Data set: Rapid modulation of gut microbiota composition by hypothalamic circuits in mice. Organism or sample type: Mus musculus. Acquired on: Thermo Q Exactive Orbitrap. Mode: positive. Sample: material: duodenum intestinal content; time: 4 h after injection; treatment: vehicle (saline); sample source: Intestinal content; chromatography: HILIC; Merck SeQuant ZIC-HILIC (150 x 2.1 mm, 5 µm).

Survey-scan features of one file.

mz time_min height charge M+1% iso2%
199.144 4.79 5.1e4 - - -
749.530 4.79 4.7e4 - - -
449.249 4.79 4.7e4 - - -
184.060 4.79 4.6e4 - - -
188.092 4.79 3.9e4 - - -
403.218 4.79 3.7e4 - - -
132.102 4.85 1.8e6 - - -
130.050 4.85 1.5e6 1 5 -
310.165 4.85 5.3e5 1 17 -
172.060 4.85 4.3e5 - - -
79.029 4.85 4.3e5 - - -
88.076 4.85 3.2e5 - - -
171.076 4.85 1.8e5 - - -
340.125 4.85 1.6e5 - - -
84.044 4.85 1.5e5 - - -
232.079 4.85 1.0e5 - - -
147.076 4.85 9.4e4 - - -
334.160 4.85 7.6e4 - - -
589.351 4.85 6.6e4 - - -
148.049 4.85 6.6e4 - - -
676.366 4.85 6.5e4 - - -
154.097 4.85 6.5e4 - - -
543.314 4.85 5.9e4 - - -
240.196 4.85 5.4e4 - - -
211.069 4.85 5.0e4 - - -
480.331 4.85 4.0e4 - - -
389.183 4.85 3.6e4 - - -
144.081 4.85 3.5e4 - - -
229.118 4.90 9.8e5 1 12 -
168.065 4.90 8.5e5 - - -
220.100 4.90 2.5e5 - - -
150.055 4.90 2.3e5 - - -
587.339 4.90 1.8e5 1 30 -
390.321 4.90 1.6e5 1 21 -
187.108 4.90 1.1e5 - - -
742.537 4.90 1.0e5 - - -
498.324 4.90 1.0e5 - - -
106.052 4.90 7.2e4 - - -
430.229 4.90 5.8e4 - - -
148.048 4.90 4.9e4 - - -
645.360 4.90 4.7e4 - - -
130.061 4.90 4.5e4 - - -
150.047 4.90 4.0e4 - - -
575.371 4.90 3.5e4 - - -
247.129 4.96 1.2e6 1 10 -
512.467 4.96 4.4e5 1 33 -
120.081 4.96 3.6e5 - - -
432.383 4.96 3.1e5 1 32 -
371.228 4.96 2.5e5 - - -
274.139 4.96 2.4e5 - - -
740.521 4.96 2.2e5 1 41 -
205.097 4.96 1.9e5 - - -
300.326 4.96 1.9e5 - - -
210.092 4.96 1.7e5 - - -
192.138 4.96 1.6e5 - - -
291.101 4.96 1.3e5 - - -
174.185 4.96 1.2e5 - - -
131.016 4.96 1.2e5 - - -
344.227 4.96 1.1e5 - - -
470.260 4.96 1.1e5 - - -
86.096 4.96 1.0e5 - - -
81.042 4.96 1.0e5 - - -
136.112 4.96 9.9e4 - - -
428.250 4.96 9.1e4 - - -
757.548 4.96 8.7e4 - - -
132.011 4.96 8.3e4 - - -
405.198 4.96 7.4e4 - - -
269.149 4.96 7.2e4 - - -
409.244 4.96 6.8e4 - - -
444.245 4.96 6.6e4 - - -
128.082 4.96 5.9e4 - - -
163.062 4.96 5.8e4 - - -
142.086 4.96 5.5e4 - - -
95.057 4.96 4.9e4 - - -
111.092 4.96 4.9e4 - - -
438.357 4.96 4.9e4 - - -
97.076 4.96 4.7e4 - - -
458.261 4.96 4.5e4 - - -
105.953 4.96 4.1e4 - - -
140.107 4.96 3.8e4 - - -
194.154 5.01 1.3e6 1 12 -
176.118 5.01 8.1e5 1 11 -
482.420 5.01 6.9e5 - - -
484.436 5.01 6.2e5 - - -
214.180 5.01 3.9e5 - - -
138.091 5.01 3.7e5 1 9 -
333.217 5.01 1.3e5 - - -
203.178 5.01 1.0e5 - - -
716.521 5.01 9.0e4 - - -
148.036 5.01 8.0e4 - - -
156.102 5.01 6.9e4 - - -
286.237 5.01 6.2e4 - - -
168.123 5.01 3.9e4 - - -
476.373 5.06 8.1e5 - - -
472.342 5.06 5.0e5 - - -
170.117 5.06 3.8e5 1 9 -
166.123 5.06 3.5e5 - - -
466.316 5.06 2.0e5 - - -
243.170 5.06 1.6e5 - - -
284.149 5.06 1.0e5 - - -
